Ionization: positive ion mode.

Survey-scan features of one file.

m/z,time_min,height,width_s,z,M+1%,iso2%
111.025,4.18,3.4e1,10,-,-,-
355.136,4.18,2.8e1,7,-,-,-
119.966,4.18,1.3e1,19,-,-,-
158.013,4.18,8.9e0,8,-,-,-
108.969,4.20,1.7e1,40,-,-,-
100.966,4.20,1.6e1,5,-,-,-
267.914,4.20,1.3e1,19,-,-,-
297.098,4.22,1.9e1,11,-,-,-
133.984,4.23,3.0e1,34,-,-,-
141.969,4.23,2.7e1,10,-,-,-
139.998,4.25,2.9e1,8,-,-,-
125.973,4.25,2.7e1,29,-,-,-
135.980,4.25,1.4e1,15,-,-,-
202.134,4.28,1.3e1,5,-,-,-
505.062,4.30,2.1e1,4,-,-,-
1911.481,4.30,1.3e1,4,-,-,-
717.094,4.32,3.0e1,5,-,-,-
993.217,4.32,2.8e1,8,-,-,-
1872.463,4.32,1.7e1,6,-,-,-
1262.311,4.40,3.0e1,6,-,-,-
111.025,4.45,3.0e1,11,-,-,-
128.960,4.45,1.5e1,13,-,-,-
648.115,4.47,2.9e1,4,-,-,-
101.511,4.47,2.1e1,9,-,-,-
130.972,4.47,1.7e1,12,-,-,-
184.936,4.47,1.1e1,6,-,-,-
118.971,4.47,9.1e0,8,-,-,-
102.514,4.47,9.1e0,10,-,-,-
141.969,4.49,3.3e1,5,-,-,-
135.979,4.49,1.4e1,10,-,-,-
128.038,4.49,7.1e0,8,-,-,-
182.974,4.51,2.3e1,27,-,-,-
302.877,4.51,8.1e0,8,-,-,-
108.522,4.52,8.1e0,9,-,-,-
101.016,4.54,3.1e1,51,-,-,-
113.973,4.54,3.0e1,11,-,-,-
153.135,4.54,1.8e1,6,-,-,-
119.967,4.54,1.3e1,11,-,-,-
139.997,4.56,3.3e1,10,-,-,-
158.012,4.56,8.1e0,8,-,-,-
124.967,4.59,9.6e0,12,-,-,-
532.359,4.61,2.2e1,6,-,-,-
143.001,4.61,1.5e1,6,-,-,-
680.142,4.62,3.4e1,8,-,-,-
1169.900,4.62,9.0e0,4,-,-,-
715.155,4.66,3.3e1,10,-,-,-
100.966,4.66,1.5e1,9,-,-,-
1227.284,4.66,1.2e1,5,-,-,-
172.144,4.68,2.4e1,5,-,-,-
109.108,4.68,1.3e1,6,-,-,-
129.061,4.69,2.6e1,11,-,-,-
1170.083,4.69,1.8e1,12,-,-,-
281.066,4.73,1.2e1,11,-,-,-
530.084,4.76,2.5e1,6,-,-,-
124.965,4.76,9.1e0,5,-,-,-
497.276,4.78,3.2e1,6,-,-,-
531.281,4.78,2.3e1,7,-,-,-
142.999,4.78,2.2e1,14,-,-,-
102.513,4.78,1.0e1,6,-,-,-
103.968,4.78,7.1e0,8,-,-,-
295.902,4.78,5.1e0,8,-,-,-
112.963,4.80,1.4e1,9,-,-,-
109.976,4.80,1.3e1,10,-,-,-
153.137,4.81,9.1e0,8,-,-,-
101.014,4.83,2.4e1,13,-,-,-
130.975,4.83,1.9e1,18,-,-,-
736.349,4.83,1.8e1,8,-,-,-
373.145,4.83,1.5e1,6,-,-,-
108.970,4.83,1.4e1,7,-,-,-
153.970,4.83,1.1e1,8,-,-,-
184.934,4.83,1.1e1,4,-,-,-
325.128,4.85,3.1e1,8,-,-,-
142.001,4.85,1.5e1,8,-,-,-
472.158,4.85,1.0e1,8,-,-,-
224.006,4.85,7.1e0,4,-,-,-
128.960,4.86,1.7e1,17,-,-,-
147.952,4.86,1.4e1,10,-,-,-
694.373,4.86,1.3e1,5,-,-,-
179.086,4.90,1.7e1,7,-,-,-
155.974,4.91,1.1e1,5,-,-,-
496.274,4.93,3.2e1,5,-,-,-
176.052,4.93,2.6e1,3,-,-,-
363.087,4.93,1.8e1,7,-,-,-
224.081,4.93,1.0e1,11,-,-,-
581.940,4.95,8.1e0,8,-,-,-
109.972,4.97,9.1e0,11,-,-,-
531.051,5.02,2.7e1,5,-,-,-
741.280,5.02,1.5e1,9,-,-,-
100.966,5.03,1.4e1,13,-,-,-
116.982,5.03,1.3e1,8,-,-,-
156.978,5.03,1.0e1,12,-,-,-
124.968,5.03,9.6e0,16,-,-,-
153.971,5.05,1.2e1,10,-,-,-
313.919,5.05,9.1e0,11,-,-,-
149.032,5.05,7.1e0,6,-,-,-
281.974,5.07,2.9e1,4,-,-,-
182.976,5.07,2.0e1,7,-,-,-
135.980,5.07,1.8e1,37,-,-,-
146.070,5.07,8.1e0,10,-,-,-
530.292,5.10,2.5e1,11,-,-,-
102.513,5.10,1.4e1,7,-,-,-
281.074,5.10,1.0e1,8,-,-,-
187.938,5.14,1.8e1,29,-,-,-
211.447,5.14,1.0e1,10,-,-,-
108.524,5.17,1.0e1,6,-,-,-
153.139,5.17,9.1e0,12,-,-,-
108.968,5.19,2.3e1,24,-,-,-
156.999,5.19,1.2e1,7,-,-,-
159.975,5.20,1.1e1,10,-,-,-
183.932,5.20,1.1e1,7,-,-,-
114.970,5.22,2.0e1,7,-,-,-
595.193,5.24,2.5e1,8,-,-,-
119.966,5.24,1.5e1,28,-,-,-
154.979,5.25,3.0e1,7,-,-,-
209.167,5.25,2.7e1,4,-,-,-
109.974,5.25,1.2e1,9,-,-,-
260.888,5.25,8.1e0,9,-,-,-
110.980,5.29,1.2e1,8,-,-,-
301.873,5.31,6.7e0,10,-,-,-
154.975,5.32,2.8e1,38,-,-,-
128.963,5.32,2.3e1,17,-,-,-
153.970,5.32,1.1e1,13,-,-,-
155.013,5.32,8.1e0,16,-,-,-
109.521,5.32,4.1e0,7,-,-,-
111.024,5.34,2.6e1,21,-,-,-
112.968,5.34,1.5e1,7,-,-,-
133.109,5.37,2.0e1,5,-,-,-
176.974,5.37,1.1e1,8,-,-,-
223.081,5.37,1.1e1,6,-,-,-
158.007,5.39,1.0e1,10,-,-,-
124.962,5.39,8.1e0,6,-,-,-
156.974,5.41,9.1e0,5,-,-,-
114.974,5.42,2.8e1,8,-,-,-
449.131,5.42,1.7e1,9,-,-,-
126.968,5.42,1.1e1,7,-,-,-
382.868,5.42,9.1e0,8,-,-,-
174.974,5.42,5.1e0,7,-,-,-
267.916,5.44,1.1e1,7,-,-,-
125.974,5.46,3.0e1,54,-,-,-
182.972,5.46,2.8e1,18,-,-,-
149.943,5.46,1.7e1,5,-,-,-
128.957,5.46,1.5e1,8,-,-,-
149.034,5.48,2.9e1,10,-,-,-
478.658,5.48,1.4e1,6,-,-,-
479.147,5.49,1.5e1,7,-,-,-
102.013,5.49,7.6e0,7,-,-,-
114.969,5.51,2.2e1,13,-,-,-
155.976,5.51,1.3e1,4,-,-,-
184.936,5.53,1.5e1,11,-,-,-
143.002,5.56,1.7e1,18,-,-,-
102.515,5.56,1.4e1,9,-,-,-
112.963,5.56,1.2e1,8,-,-,-
498.287,5.56,6.1e0,10,-,-,-
155.012,5.58,1.0e1,9,-,-,-
126.972,5.58,1.0e1,11,-,-,-
767.330,5.59,1.0e1,10,-,-,-
187.935,5.61,2.4e1,5,-,-,-
135.980,5.61,1.8e1,6,-,-,-
829.268,5.61,7.3e0,6,-,-,-
734.304,5.63,2.8e1,7,-,-,-
185.937,5.63,1.7e1,26,-,-,-
688.290,5.65,2.3e1,6,-,-,-
130.973,5.65,1.7e1,17,-,-,-
374.617,5.65,1.1e1,4,-,-,-
100.965,5.66,1.7e1,34,-,-,-
110.983,5.66,1.1e1,18,-,-,-
155.981,5.66,4.1e0,8,-,-,-
111.023,5.68,3.4e1,12,-,-,-
147.954,5.68,1.9e1,11,-,-,-
178.999,5.70,1.9e1,17,-,-,-
297.103,5.70,1.8e1,12,-,-,-
236.181,5.70,1.3e1,17,-,-,-
128.960,5.71,2.2e1,46,-,-,-
189.940,5.71,1.2e1,11,-,-,-
187.940,5.73,1.9e1,6,-,-,-
112.968,5.75,2.0e1,15,-,-,-
111.526,5.75,1.0e1,6,-,-,-
158.013,5.76,1.1e1,8,-,-,-
313.926,5.76,1.1e1,9,-,-,-
592.217,5.78,2.1e1,5,-,-,-
625.219,5.78,1.2e1,6,-,-,-
510.156,5.78,1.1e1,5,-,-,-
186.000,5.78,9.8e0,8,-,-,-
295.906,5.78,8.3e0,10,-,-,-
211.443,5.78,8.1e0,12,-,-,-
209.166,5.80,3.2e1,6,-,-,-
135.982,5.83,1.5e1,9,-,-,-
281.065,5.83,1.4e1,8,-,-,-
243.904,5.83,1.1e1,11,-,-,-
130.976,5.85,2.6e1,66,-,-,-
184.935,5.85,1.9e1,8,-,-,-
112.022,5.87,3.1e1,13,-,-,-
187.934,5.87,2.3e1,15,-,-,-
154.976,5.88,2.8e1,27,-,-,-
135.982,5.88,1.5e1,9,-,-,-
185.934,5.92,1.7e1,9,-,-,-
108.972,5.93,1.7e1,7,-,-,-
859.231,5.97,3.2e1,4,-,-,-
701.293,5.97,2.6e1,4,-,-,-
842.287,5.97,2.4e1,7,-,-,-
